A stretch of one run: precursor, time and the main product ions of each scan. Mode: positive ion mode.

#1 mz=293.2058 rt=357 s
90.889: 20; 133.102: 20; 142.121: 15; 143.165: 20; 151.111: 14; 160.131: 100; 171.143: 18; 189.187: 15; 197.971: 15; 209.086: 17; 211.131: 14; 233.117: 14; 274.225: 20; 277.231: 14; 278.179: 14; 278.890: 17; 279.156: 15; 293.209: 85

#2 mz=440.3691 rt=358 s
136.926: 20; 256.229: 20; 275.184: 21; 276.208: 18; 283.160: 19; 307.261: 24; 316.933: 20; 337.131: 18; 356.136: 18; 357.138: 31; 358.149: 27; 361.164: 20; 364.727: 33; 416.174: 18; 437.228: 18; 438.242: 21; 438.744: 26; 440.368: 100

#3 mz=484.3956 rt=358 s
111.044: 20; 123.088: 28; 176.911: 17; 272.792: 20; 281.148: 25; 327.207: 24; 410.199: 18; 415.240: 20; 450.180: 25; 463.759: 22; 465.329: 21; 467.332: 26; 481.246: 22; 481.374: 23; 482.257: 24; 482.309: 20; 482.725: 22; 484.397: 100

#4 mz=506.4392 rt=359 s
107.083: 4; 132.100: 5; 147.075: 4; 163.101: 4; 201.162: 5; 269.702: 5; 283.164: 5; 288.740: 5; 312.313: 4; 415.374: 6; 428.265: 4; 471.173: 5; 473.859: 5; 497.221: 5; 498.740: 4; 501.704: 6; 504.291: 4; 506.441: 100

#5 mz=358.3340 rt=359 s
123.083: 15; 126.089: 13; 213.163: 11; 221.080: 11; 262.144: 12; 266.248: 11; 269.247: 52; 285.072: 13; 296.297: 26; 297.298: 11; 314.691: 14; 338.346: 18; 340.346: 11; 341.265: 11; 341.327: 13; 355.157: 11; 356.373: 12; 358.331: 100

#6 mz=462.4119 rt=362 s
99.008: 7; 169.162: 9; 212.170: 7; 234.172: 7; 237.154: 8; 311.174: 7; 312.329: 9; 322.241: 6; 343.065: 7; 352.140: 7; 356.349: 6; 374.241: 8; 401.695: 6; 431.219: 7; 440.809: 7; 460.320: 7; 460.368: 10; 462.413: 100

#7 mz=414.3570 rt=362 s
94.071: 16; 149.140: 21; 151.115: 21; 153.096: 19; 203.129: 16; 245.136: 15; 263.082: 25; 295.267: 15; 309.263: 14; 329.161: 17; 332.201: 20; 348.363: 14; 355.144: 29; 357.147: 16; 369.723: 22; 395.338: 15; 412.355: 17; 414.358: 100

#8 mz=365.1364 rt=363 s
113.985: 5; 127.107: 4; 176.850: 4; 191.796: 4; 203.092: 4; 213.099: 6; 235.135: 4; 267.153: 4; 287.240: 4; 289.945: 4; 291.336: 5; 316.242: 4; 323.224: 4; 325.138: 5; 347.215: 5; 363.201: 4; 363.252: 6; 365.138: 100

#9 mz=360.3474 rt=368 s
102.051: 19; 123.119: 22; 154.934: 21; 158.061: 18; 166.063: 28; 269.264: 23; 270.323: 25; 287.251: 20; 288.159: 21; 288.950: 21; 298.214: 17; 298.289: 18; 305.311: 19; 308.312: 22; 313.185: 20; 341.758: 18; 358.150: 43; 360.347: 100

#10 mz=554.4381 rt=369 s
193.046: 18; 281.188: 20; 282.167: 20; 283.261: 18; 331.186: 18; 357.346: 22; 369.222: 21; 378.186: 18; 379.224: 21; 397.026: 18; 401.663: 21; 412.238: 21; 495.342: 20; 500.279: 23; 551.281: 19; 551.958: 21; 552.866: 19; 554.436: 100

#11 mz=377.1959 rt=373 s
105.032: 8; 199.037: 10; 210.169: 14; 224.093: 9; 283.254: 8; 284.280: 10; 291.115: 16; 297.241: 100; 298.244: 24; 320.332: 9; 339.293: 11; 350.189: 10; 356.207: 14; 359.328: 9; 375.130: 10; 375.215: 12; 375.326: 11; 375.367: 12

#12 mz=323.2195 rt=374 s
105.068: 95; 107.087: 80; 113.105: 100; 118.079: 92; 213.075: 65; 228.136: 38; 245.223: 57; 260.172: 48; 261.155: 100; 267.260: 73; 272.713: 20; 282.257: 95; 287.173: 92; 321.237: 88

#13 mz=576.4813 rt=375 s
133.087: 9; 146.173: 9; 176.131: 8; 189.134: 8; 190.154: 9; 213.168: 8; 235.077: 10; 241.111: 9; 253.095: 10; 338.341: 11; 340.339: 9; 402.217: 9; 426.385: 11; 516.137: 8; 539.337: 8; 543.310: 8; 565.027: 8; 576.483: 100

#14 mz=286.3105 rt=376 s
101.949: 6; 112.995: 7; 119.087: 8; 120.020: 7; 121.060: 8; 146.123: 6; 159.083: 6; 218.107: 6; 238.040: 7; 250.228: 9; 253.190: 5; 264.139: 16; 265.227: 6; 268.292: 5; 269.306: 5; 284.153: 6; 284.333: 100; 286.310: 25

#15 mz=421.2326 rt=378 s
216.081: 13; 227.232: 13; 239.985: 15; 265.262: 13; 268.070: 13; 273.141: 14; 341.269: 72; 342.271: 20; 352.238: 13; 365.144: 15; 385.293: 16; 390.683: 14; 391.265: 14; 411.861: 13; 412.168: 13; 419.228: 14; 419.411: 14; 421.232: 100

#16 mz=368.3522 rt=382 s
97.105: 9; 167.178: 8; 181.128: 9; 181.152: 8; 196.822: 8; 245.142: 9; 294.148: 8; 310.314: 30; 311.286: 8; 326.071: 9; 327.198: 62; 327.888: 8; 328.203: 9; 329.193: 14; 345.206: 25; 346.214: 9; 366.138: 21; 368.352: 100

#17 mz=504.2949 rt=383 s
101.064: 9; 102.093: 8; 157.131: 8; 198.050: 8; 242.969: 8; 248.123: 9; 283.263: 24; 285.260: 8; 291.186: 7; 301.166: 8; 307.219: 11; 393.094: 8; 422.148: 11; 423.174: 9; 475.767: 10; 488.346: 8; 502.441: 16; 504.293: 100

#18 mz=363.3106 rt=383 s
98.990: 79; 121.023: 61; 126.834: 15; 164.063: 68; 195.123: 42; 221.989: 49; 235.205: 46; 250.083: 44; 291.139: 39; 301.141: 100; 302.143: 61; 323.170: 52; 335.882: 61; 341.743: 23; 347.250: 34; 361.233: 70; 363.315: 62

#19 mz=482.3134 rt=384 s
158.095: 12; 159.118: 12; 187.984: 14; 209.927: 14; 251.994: 14; 283.258: 74; 284.267: 40; 290.209: 13; 337.207: 14; 352.162: 13; 365.320: 13; 402.358: 23; 405.296: 14; 424.210: 14; 434.232: 19; 459.245: 13; 466.282: 18; 482.316: 100

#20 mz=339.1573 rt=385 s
109.067: 20; 115.116: 14; 131.114: 14; 142.934: 16; 155.038: 15; 163.114: 13; 164.188: 13; 179.994: 20; 201.174: 15; 203.765: 12; 276.162: 18; 299.158: 14; 301.146: 37; 301.225: 16; 322.312: 17; 337.105: 27; 337.204: 12; 339.153: 100

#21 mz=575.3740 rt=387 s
133.083: 17; 152.113: 16; 153.089: 16; 227.127: 17; 235.007: 17; 267.165: 17; 293.170: 17; 297.232: 21; 301.144: 100; 312.034: 16; 372.288: 18; 413.332: 16; 447.170: 17; 457.246: 18; 506.754: 17; 517.277: 18; 557.306: 17; 575.370: 70

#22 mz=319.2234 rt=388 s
149.101: 35; 223.209: 40; 241.164: 34; 257.135: 35; 261.072: 31; 280.128: 38; 314.927: 20; 317.212: 43; 319.223: 100

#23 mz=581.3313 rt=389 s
111.080: 53; 135.118: 66; 155.097: 51; 159.095: 46; 235.209: 52; 275.198: 48; 301.142: 100; 302.151: 50; 321.216: 49; 348.248: 47; 379.239: 49; 465.333: 52; 512.383: 53; 544.280: 55; 573.336: 54; 578.527: 52; 579.311: 51; 579.811: 48

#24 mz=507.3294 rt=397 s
111.082: 2; 124.081: 2; 127.036: 4; 177.106: 2; 195.126: 2; 288.905: 2; 309.280: 12; 329.331: 2; 338.733: 2; 417.242: 2; 421.225: 4; 442.026: 2; 460.209: 2; 468.309: 2; 501.334: 2; 504.301: 4; 505.305: 2; 507.328: 100

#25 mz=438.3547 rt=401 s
119.052: 22; 133.106: 21; 143.105: 18; 227.127: 19; 247.081: 17; 251.092: 17; 257.243: 19; 259.149: 22; 272.703: 27; 286.839: 19; 302.141: 22; 309.280: 32; 321.212: 18; 325.019: 18; 374.687: 21; 391.324: 17; 423.231: 20; 438.354: 100

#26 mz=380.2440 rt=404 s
113.132: 25; 115.043: 28; 156.986: 19; 163.028: 35; 175.070: 22; 189.071: 23; 213.084: 32; 222.167: 26; 243.155: 24; 263.062: 28; 294.924: 24; 320.222: 20; 342.227: 27; 358.167: 29; 377.334: 23; 378.243: 21; 378.332: 37; 380.249: 100

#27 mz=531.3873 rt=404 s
102.065: 11; 159.018: 13; 177.109: 20; 190.124: 12; 202.081: 11; 279.186: 11; 299.263: 11; 299.752: 11; 305.217: 13; 309.764: 15; 326.053: 12; 354.021: 13; 430.252: 13; 471.206: 13; 489.239: 12; 528.311: 13; 529.341: 11; 531.387: 100

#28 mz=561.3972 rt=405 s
117.005: 1; 133.090: 2; 177.117: 1; 221.118: 2; 235.789: 1; 244.217: 1; 337.277: 1; 341.706: 1; 387.190: 1; 407.832: 2; 425.116: 1; 529.799: 1; 541.414: 1; 558.928: 2; 559.335: 2; 559.378: 2; 559.508: 1; 561.396: 100

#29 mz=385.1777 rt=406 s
100.972: 10; 102.093: 11; 111.120: 13; 153.089: 9; 163.061: 9; 168.961: 9; 227.142: 11; 281.085: 13; 283.268: 11; 289.291: 10; 311.289: 10; 343.216: 10; 348.211: 10; 383.244: 10; 383.274: 10; 383.314: 10; 383.381: 10; 385.179: 100

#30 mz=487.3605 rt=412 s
111.086: 8; 140.864: 7; 161.133: 7; 204.077: 8; 223.977: 7; 284.267: 7; 305.314: 7; 313.262: 7; 340.354: 7; 410.372: 6; 420.162: 7; 424.185: 6; 439.740: 7; 464.226: 6; 469.766: 9; 485.289: 11; 485.356: 7; 487.359: 100

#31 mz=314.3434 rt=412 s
105.071: 22; 131.085: 19; 162.957: 15; 177.197: 21; 205.920: 24; 206.853: 16; 214.985: 14; 226.926: 29; 253.206: 14; 292.965: 9; 296.323: 18; 311.728: 14; 312.249: 11; 312.298: 14; 312.361: 30; 314.341: 100

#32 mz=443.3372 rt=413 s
187.153: 13; 209.051: 8; 231.094: 8; 234.852: 8; 235.209: 10; 265.249: 9; 288.243: 11; 292.880: 9; 303.315: 8; 315.192: 9; 319.976: 9; 383.939: 10; 394.860: 8; 402.213: 8; 441.223: 9; 441.349: 8; 441.416: 9; 443.333: 100

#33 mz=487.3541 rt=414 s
91.041: 7; 122.094: 11; 139.073: 8; 240.145: 7; 256.876: 7; 301.211: 8; 333.250: 7; 407.334: 8; 410.687: 9; 418.801: 8; 426.237: 10; 443.299: 10; 453.332: 7; 455.194: 8; 459.791: 9; 485.344: 11; 485.422: 9; 487.360: 100

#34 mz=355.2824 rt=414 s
165.126: 20; 207.179: 18; 209.091: 18; 235.102: 18; 238.151: 20; 285.180: 15; 289.190: 27; 295.283: 29; 313.287: 21; 331.296: 15; 338.305: 19; 338.370: 16; 340.353: 40; 353.180: 18; 353.269: 17; 353.296: 15; 353.357: 22; 355.281: 100

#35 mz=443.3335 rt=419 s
111.080: 5; 217.881: 7; 238.212: 6; 247.193: 5; 249.174: 5; 255.236: 5; 266.160: 5; 281.248: 6; 290.158: 6; 291.040: 4; 311.198: 4; 322.269: 5; 329.294: 5; 364.134: 5; 407.297: 4; 423.222: 5; 429.225: 5; 443.334: 100

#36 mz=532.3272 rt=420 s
193.115: 5; 311.295: 6; 312.295: 6; 369.241: 5; 387.240: 5; 410.174: 7; 449.201: 6; 471.321: 6; 487.585: 7; 487.765: 6; 491.350: 6; 503.345: 6; 514.362: 5; 524.781: 5; 526.268: 5; 529.394: 5; 530.807: 6; 532.327: 100

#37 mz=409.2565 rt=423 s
109.065: 7; 134.998: 7; 168.079: 6; 233.192: 6; 274.956: 7; 280.168: 8; 283.140: 6; 296.008: 7; 311.295: 17; 313.371: 7; 326.272: 6; 350.281: 6; 351.207: 6; 378.331: 8; 390.907: 8; 395.472: 7; 407.314: 8; 409.255: 100

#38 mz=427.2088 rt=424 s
142.940: 11; 202.182: 7; 204.194: 9; 271.102: 8; 293.217: 8; 311.294: 8; 329.165: 6; 339.216: 8; 349.970: 6; 361.178: 7; 366.718: 7; 372.210: 8; 389.303: 6; 404.111: 7; 409.192: 7; 425.276: 7; 425.348: 8; 427.210: 100

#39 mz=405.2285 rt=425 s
127.074: 15; 159.115: 15; 229.066: 12; 233.156: 10; 248.001: 11; 293.142: 15; 313.294: 12; 314.267: 12; 325.272: 100; 325.331: 13; 326.272: 33; 346.386: 10; 356.027: 10; 363.201: 17; 378.301: 14; 402.382: 14; 403.284: 25; 405.226: 32

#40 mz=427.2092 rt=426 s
142.936: 15; 147.118: 13; 261.779: 13; 270.958: 11; 293.214: 17; 310.282: 12; 311.289: 12; 324.319: 13; 328.144: 11; 342.011: 14; 365.134: 11; 383.747: 14; 407.302: 14; 409.260: 11; 409.328: 12; 425.251: 14; 425.342: 11; 427.207: 100

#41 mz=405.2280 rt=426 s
155.067: 16; 246.152: 12; 289.102: 13; 311.110: 18; 323.231: 15; 325.271: 100; 326.276: 31; 327.286: 13; 341.095: 16; 345.176: 15; 348.096: 12; 362.734: 15; 369.245: 13; 387.299: 13; 402.374: 15; 402.405: 14; 403.191: 12; 403.401: 13

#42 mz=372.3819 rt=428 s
95.070: 40; 116.968: 30; 144.979: 27; 162.987: 27; 239.239: 26; 251.186: 29; 306.968: 28; 311.290: 33; 312.294: 33; 329.818: 26; 334.148: 28; 336.323: 28; 349.754: 33; 354.367: 58; 355.366: 32; 357.295: 27; 370.370: 71; 372.377: 100

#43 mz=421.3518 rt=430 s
96.056: 38; 132.971: 41; 133.086: 49; 135.097: 35; 210.114: 52; 211.110: 40; 229.204: 36; 239.148: 100; 272.266: 45; 315.289: 38; 322.237: 36; 332.960: 38; 378.340: 40; 418.731: 38; 419.150: 44; 419.261: 44; 419.758: 51; 421.352: 98

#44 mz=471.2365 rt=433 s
109.069: 6; 123.006: 6; 142.938: 5; 159.105: 5; 169.124: 6; 192.102: 6; 203.149: 6; 233.195: 5; 234.980: 5; 273.697: 5; 280.698: 7; 288.165: 7; 313.206: 6; 337.313: 5; 407.242: 6; 469.391: 10; 469.432: 6; 471.235: 100

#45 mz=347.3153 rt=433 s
99.939: 95; 108.997: 58; 121.102: 75; 151.095: 71; 179.114: 65; 215.125: 96; 234.242: 100; 253.133: 85; 276.761: 95; 285.274: 56; 293.210: 82; 301.674: 80; 306.212: 67; 308.123: 69; 324.072: 49; 329.251: 58; 331.313: 96; 345.092: 87

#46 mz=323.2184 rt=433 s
82.952: 46; 104.017: 20; 142.121: 31; 161.090: 29; 197.149: 40; 203.174: 35; 213.183: 33; 219.178: 32; 225.039: 37; 265.087: 37; 271.246: 33; 277.212: 32; 277.254: 48; 320.938: 23; 321.205: 22; 321.245: 41; 323.216: 100

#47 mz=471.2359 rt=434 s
133.074: 8; 137.031: 11; 215.181: 10; 227.208: 10; 249.212: 9; 253.149: 9; 265.197: 9; 283.257: 9; 311.237: 10; 388.463: 9; 391.336: 9; 413.276: 12; 422.768: 9; 430.891: 11; 454.353: 10; 469.261: 12; 469.412: 9; 471.236: 100

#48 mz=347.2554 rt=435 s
105.001: 20; 133.093: 19; 151.091: 27; 163.033: 6; 174.066: 18; 185.851: 3; 197.230: 26; 222.110: 20; 234.099: 18; 273.048: 19; 277.715: 25; 288.108: 13; 289.207: 22; 305.248: 19; 334.716: 7; 345.154: 18; 345.195: 20; 347.253: 100

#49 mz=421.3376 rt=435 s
105.081: 12; 199.101: 8; 244.943: 11; 264.255: 9; 271.266: 9; 305.878: 10; 325.291: 9; 325.690: 10; 329.866: 12; 340.750: 10; 348.237: 10; 353.280: 9; 353.310: 9; 381.218: 8; 389.814: 11; 419.270: 19; 419.322: 11; 421.338: 100

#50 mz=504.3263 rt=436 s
157.006: 5; 210.120: 5; 265.161: 6; 328.310: 5; 412.006: 5; 435.332: 5; 445.283: 5; 450.970: 5; 459.236: 5; 459.302: 6; 467.882: 5; 484.208: 5; 501.373: 14; 501.812: 6; 501.853: 12; 502.347: 9; 502.380: 10; 504.325: 100

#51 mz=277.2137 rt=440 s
105.067: 34; 110.973: 35; 144.990: 13; 173.796: 14; 182.997: 41; 184.092: 39; 188.044: 36; 219.134: 25; 237.114: 22; 275.075: 37; 275.101: 12; 277.215: 100

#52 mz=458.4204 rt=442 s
111.116: 14; 132.096: 12; 135.116: 12; 162.908: 13; 283.991: 13; 285.183: 14; 312.192: 12; 313.305: 15; 339.318: 39; 340.328: 31; 416.125: 12; 418.300: 13; 424.316: 14; 425.352: 19; 435.050: 13; 439.367: 14; 456.402: 69; 458.420: 100

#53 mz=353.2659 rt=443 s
153.086: 56; 158.967: 46; 180.090: 40; 201.030: 41; 231.055: 39; 281.118: 37; 293.183: 41; 294.192: 49; 303.308: 54; 309.141: 39; 309.165: 54; 313.012: 54; 319.225: 37; 338.347: 84; 341.235: 41; 351.208: 100; 351.300: 39; 353.261: 50

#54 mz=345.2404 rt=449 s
133.086: 7; 163.071: 4; 224.037: 10; 236.238: 9; 237.123: 5; 240.228: 6; 253.256: 3; 271.213: 9; 273.065: 6; 289.745: 7; 299.197: 6; 302.227: 7; 319.129: 8; 327.279: 5; 329.241: 5; 339.158: 4; 343.105: 7; 345.241: 100

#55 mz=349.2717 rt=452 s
143.084: 19; 229.042: 17; 260.988: 16; 261.220: 22; 281.111: 27; 287.116: 21; 289.027: 14; 307.233: 21; 317.195: 9; 325.101: 15; 332.107: 12; 339.748: 14; 347.135: 19; 347.252: 46; 349.271: 100

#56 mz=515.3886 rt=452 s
125.092: 16; 167.085: 13; 204.143: 13; 245.226: 14; 300.210: 16; 343.293: 14; 353.089: 13; 397.267: 12; 430.339: 14; 435.220: 15; 440.872: 15; 455.307: 13; 459.317: 13; 511.847: 18; 512.367: 12; 513.059: 14; 513.347: 55; 515.386: 100

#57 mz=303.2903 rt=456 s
107.067: 71; 134.998: 40; 143.143: 60; 155.147: 84; 176.062: 86; 177.987: 51; 195.226: 100; 236.110: 8; 258.042: 22; 296.289: 8; 301.129: 48

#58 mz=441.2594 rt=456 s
99.042: 11; 119.085: 11; 141.051: 10; 151.098: 10; 267.812: 10; 333.348: 12; 339.180: 8; 356.357: 15; 358.713: 10; 371.208: 10; 379.134: 8; 381.302: 10; 406.415: 9; 419.212: 9; 423.120: 13; 438.481: 11; 439.318: 12; 441.255: 100

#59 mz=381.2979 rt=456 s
154.122: 13; 226.770: 10; 277.088: 11; 300.272: 10; 313.216: 11; 322.251: 12; 339.165: 11; 341.180: 10; 342.306: 9; 343.242: 7; 353.291: 8; 367.324: 8; 379.184: 8; 379.215: 8; 379.281: 12; 379.320: 5; 379.351: 7; 381.297: 100

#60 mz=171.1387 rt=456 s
125.136: 19; 156.055: 29; 169.113: 24; 171.137: 100

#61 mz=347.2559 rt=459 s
135.121: 4; 151.010: 4; 151.098: 4; 153.158: 3; 157.036: 5; 166.183: 3; 207.016: 5; 269.120: 3; 275.104: 4; 301.906: 3; 303.117: 3; 322.205: 3; 325.212: 3; 329.244: 3; 332.404: 4; 345.163: 4; 345.240: 15; 347.259: 100

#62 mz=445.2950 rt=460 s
147.005: 27; 151.076: 29; 199.200: 27; 231.170: 24; 271.204: 27; 304.237: 31; 311.295: 23; 325.195: 24; 340.354: 29; 387.288: 29; 396.697: 26; 399.241: 27; 434.307: 25; 441.499: 24; 443.312: 57; 443.342: 26; 443.374: 23; 445.294: 100

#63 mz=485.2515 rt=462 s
142.941: 6; 144.076: 5; 161.138: 5; 162.099: 5; 191.195: 5; 229.105: 6; 275.015: 5; 276.933: 5; 327.232: 7; 345.258: 7; 388.115: 6; 468.464: 5; 470.814: 6; 479.263: 5; 481.824: 6; 482.366: 6; 483.380: 9; 485.250: 100

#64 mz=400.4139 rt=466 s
147.113: 8; 164.089: 10; 192.055: 10; 199.144: 9; 250.909: 9; 265.084: 10; 318.167: 10; 325.816: 9; 338.392: 8; 338.982: 9; 352.092: 14; 353.209: 10; 353.404: 9; 364.387: 12; 380.410: 11; 382.403: 24; 383.413: 9; 400.415: 100

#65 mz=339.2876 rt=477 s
109.011: 3; 141.006: 5; 213.247: 8; 217.003: 7; 223.129: 6; 227.055: 5; 266.147: 7; 271.794: 3; 271.964: 3; 284.290: 5; 291.196: 4; 312.386: 1; 322.319: 6; 335.849: 4; 337.107: 15; 337.148: 5; 337.309: 2; 339.287: 100

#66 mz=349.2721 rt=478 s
102.097: 4; 142.078: 5; 160.134: 6; 185.081: 5; 219.013: 5; 222.042: 6; 254.922: 6; 289.149: 8; 310.865: 4; 331.266: 4; 335.284: 5; 347.251: 4; 347.306: 4; 349.273: 100

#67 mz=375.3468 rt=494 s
107.083: 42; 133.083: 45; 151.097: 100; 151.130: 38; 152.104: 34; 153.101: 31; 156.137: 26; 161.135: 37; 170.191: 35; 212.773: 33; 247.172: 41; 269.280: 25; 314.913: 33; 315.001: 30; 355.363: 29; 369.103: 21; 373.121: 31; 375.347: 85

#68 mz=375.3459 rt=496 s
107.071: 71; 133.090: 52; 141.162: 59; 151.097: 100; 151.125: 65; 152.101: 51; 168.922: 68; 169.199: 53; 223.891: 40; 225.256: 48; 225.941: 69; 306.948: 43; 308.977: 60; 309.999: 53; 333.330: 35; 338.975: 60; 373.108: 49; 373.262: 51

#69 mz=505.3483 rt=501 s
109.078: 10; 197.124: 10; 201.103: 12; 255.943: 11; 298.337: 11; 323.231: 10; 352.286: 12; 364.837: 15; 425.034: 9; 425.067: 9; 437.319: 9; 473.316: 10; 487.344: 8; 502.351: 14; 502.859: 10; 503.334: 29; 503.822: 14; 505.350: 100

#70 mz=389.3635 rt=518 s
91.882: 9; 94.037: 8; 111.124: 8; 113.141: 20; 121.027: 8; 122.041: 9; 149.023: 100; 150.023: 8; 167.036: 29; 226.944: 7; 255.270: 8; 256.277: 9; 261.150: 8; 270.981: 7; 279.159: 12; 313.307: 8; 375.712: 7; 387.096: 7

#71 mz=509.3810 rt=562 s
169.191: 5; 213.226: 6; 226.219: 6; 226.956: 5; 255.154: 5; 263.205: 5; 270.320: 5; 271.210: 5; 325.166: 5; 398.054: 7; 403.336: 6; 493.377: 5; 507.294: 6; 507.330: 9; 507.396: 6; 507.576: 5; 507.810: 5; 509.381: 100

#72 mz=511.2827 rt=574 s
135.002: 14; 142.939: 100; 144.934: 26; 250.190: 14; 270.316: 12; 285.916: 12; 331.081: 12; 469.321: 11; 470.316: 12; 474.946: 11; 479.340: 10; 480.351: 14; 487.822: 12; 508.313: 10; 508.385: 12; 509.356: 12; 509.572: 16; 511.279: 32

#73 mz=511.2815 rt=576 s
134.017: 11; 142.939: 100; 158.015: 12; 160.124: 11; 200.962: 9; 236.991: 10; 244.165: 11; 263.983: 12; 265.975: 11; 271.279: 16; 311.017: 18; 339.722: 10; 469.325: 12; 479.342: 13; 479.845: 26; 492.497: 16; 508.578: 23; 509.600: 11

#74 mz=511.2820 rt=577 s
107.067: 14; 107.085: 13; 142.939: 100; 187.147: 16; 241.996: 13; 256.299: 13; 257.298: 15; 270.975: 15; 315.012: 11; 379.270: 12; 427.133: 15; 445.745: 13; 479.337: 22; 487.988: 17; 495.404: 10; 507.807: 20; 508.323: 14; 508.585: 12

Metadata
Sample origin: Homo sapiens
MS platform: maXis
Preparation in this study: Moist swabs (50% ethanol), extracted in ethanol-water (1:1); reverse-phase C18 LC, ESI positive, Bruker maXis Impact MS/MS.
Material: skin swab
Method: electrospray ionization (positive), C18 reverse phase, maXis Impact
Extract: ethanol-water (1:1)
Clinical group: healthy
Dataset: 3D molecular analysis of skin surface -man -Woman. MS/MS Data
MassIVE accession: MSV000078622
